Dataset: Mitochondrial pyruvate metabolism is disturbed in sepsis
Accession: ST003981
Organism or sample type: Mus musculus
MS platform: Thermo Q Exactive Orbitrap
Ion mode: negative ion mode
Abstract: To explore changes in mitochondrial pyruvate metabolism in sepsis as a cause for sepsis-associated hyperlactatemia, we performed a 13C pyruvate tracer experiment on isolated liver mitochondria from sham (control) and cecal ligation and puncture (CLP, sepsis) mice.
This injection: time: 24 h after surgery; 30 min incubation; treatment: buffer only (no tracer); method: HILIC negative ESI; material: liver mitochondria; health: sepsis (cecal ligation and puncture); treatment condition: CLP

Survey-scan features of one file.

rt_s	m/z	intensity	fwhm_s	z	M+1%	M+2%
1614	125.097	1.4e6	25	-	-	-
1614	158.127	1.2e6	16	-	-	-
1614	357.274	1.1e6	26	1	27	-
1615	268.191	1.2e7	24	1	16	-
1615	293.186	1.3e6	15	1	15	-
1615	262.180	1.0e6	25	-	-	-
1615	275.185	1.4e6	23	-	-	-
1615	265.180	1.3e6	16	1	18	-
1616	499.306	4.3e5	11	-	-	-
1616	290.196	1.5e6	17	-	-	-
1617	157.123	1.3e7	16	-	-	-
1618	205.123	1.3e6	16	-	-	-
1618	367.244	8.9e5	7	-	-	-
1618	650.474	1.2e6	11	-	-	-
1618	716.532	1.0e6	10	1	39	-
1618	367.241	4.4e5	5	-	-	-
1619	666.469	5.9e5	13	-	-	-
1619	652.490	4.3e5	10	-	-	-
1620	735.526	3.2e6	10	1	42	-
1620	757.508	7.9e5	10	1	46	-
1620	415.316	6.4e5	30	-	-	-
1620	280.178	5.1e5	14	-	-	-
1620	648.459	4.7e5	14	-	-	-
1620	449.262	3.8e6	11	1	23	-
1620	128.108	1.9e6	17	-	-	-
1620	368.256	1.4e6	12	-	-	-
1620	678.488	5.7e5	11	-	-	-
1620	651.478	5.1e5	11	-	-	-
1620	594.412	4.5e5	10	-	-	-
1621	463.247	4.8e5	11	-	-	-
1622	309.217	4.2e6	16	1	22	-
1623	367.270	1.2e6	9	-	-	-
1623	677.485	1.2e6	11	-	-	-
1623	414.304	5.5e5	61	-	-	-
1623	339.299	8.2e6	21	1	20	-
1623	278.175	3.3e6	15	1	17	-
1623	467.185	1.4e6	14	-	-	-
1623	707.568	1.0e6	9	1	38	-
1623	430.255	6.4e5	12	-	-	-
1623	663.468	5.2e5	16	-	-	-
1623	367.274	4.4e5	7	-	-	-
1624	481.347	4.6e5	20	-	-	-
1624	169.123	1.0e6	29	-	-	-
1625	245.186	2.1e6	20	-	-	-
1625	375.276	1.6e6	18	1	22	-
1625	169.087	9.4e5	19	-	-	-
1625	717.515	5.4e5	11	-	-	-
1626	395.290	2.5e6	37	1	26	-
1626	220.134	8.5e5	22	-	-	-
1626	285.217	6.9e5	33	-	-	-
1626	305.207	4.6e5	20	-	-	-
1627	237.136	2.7e6	17	1	14	-
1627	339.263	8.7e5	21	-	-	-
1627	349.247	5.3e6	21	1	21	-
1627	401.328	5.1e5	22	-	-	-
1628	295.201	3.6e6	23	-	-	-
1628	212.201	5.6e5	14	-	-	-
1628	381.190	5.1e5	11	-	-	-
1628	400.288	4.4e5	15	-	-	-
1628	662.474	4.2e5	9	-	-	-
1629	355.230	3.2e6	16	-	-	-
1629	377.273	4.5e5	24	-	-	-
1630	315.227	7.4e5	22	-	-	-
1630	436.309	6.4e5	14	-	-	-
1630	395.326	4.5e5	25	-	-	-
1630	480.343	1.5e6	19	-	-	-
1630	252.196	1.4e6	19	-	-	-
1630	330.182	8.8e5	16	-	-	-
1630	296.204	6.5e5	22	-	-	-
1630	181.123	6.2e5	30	-	-	-
1630	194.082	4.8e5	44	-	-	-
1630	405.274	4.8e5	37	-	-	-
1631	251.152	3.9e6	15	1	16	-
1631	293.222	8.5e5	22	-	-	-
1631	168.103	7.7e5	30	-	-	-
1631	334.237	4.7e6	13	1	21	-
1631	408.308	2.4e6	14	1	21	-
1631	422.293	8.5e5	15	-	-	-
1631	653.619	7.5e5	11	1	45	-
1632	414.368	1.3e6	17	1	31	-
1632	547.327	5.0e5	16	-	-	-
1633	666.614	1.0e6	11	1	41	-
1633	327.191	8.6e5	16	-	-	-
1633	386.253	7.9e5	41	-	-	-
1633	621.521	7.0e5	11	-	-	-
1633	514.284	6.6e5	11	-	-	-
1633	366.299	5.9e5	15	-	-	-
1633	354.347	4.8e5	16	-	-	-
1633	607.505	4.5e5	13	-	-	-
1633	435.285	2.0e6	17	-	-	-
1633	382.222	5.2e5	129	-	-	-
1633	447.133	4.6e5	10	-	-	-
1634	329.243	2.9e6	13	-	-	-
1634	227.212	9.5e5	13	-	-	-
1634	316.211	8.6e5	25	-	-	-
1635	326.314	5.3e5	6	-	-	-
1636	436.288	5.7e5	13	-	-	-
1636	394.181	4.7e5	11	-	-	-
1637	525.390	8.9e5	7	-	-	-
1637	325.157	5.3e5	11	-	-	-
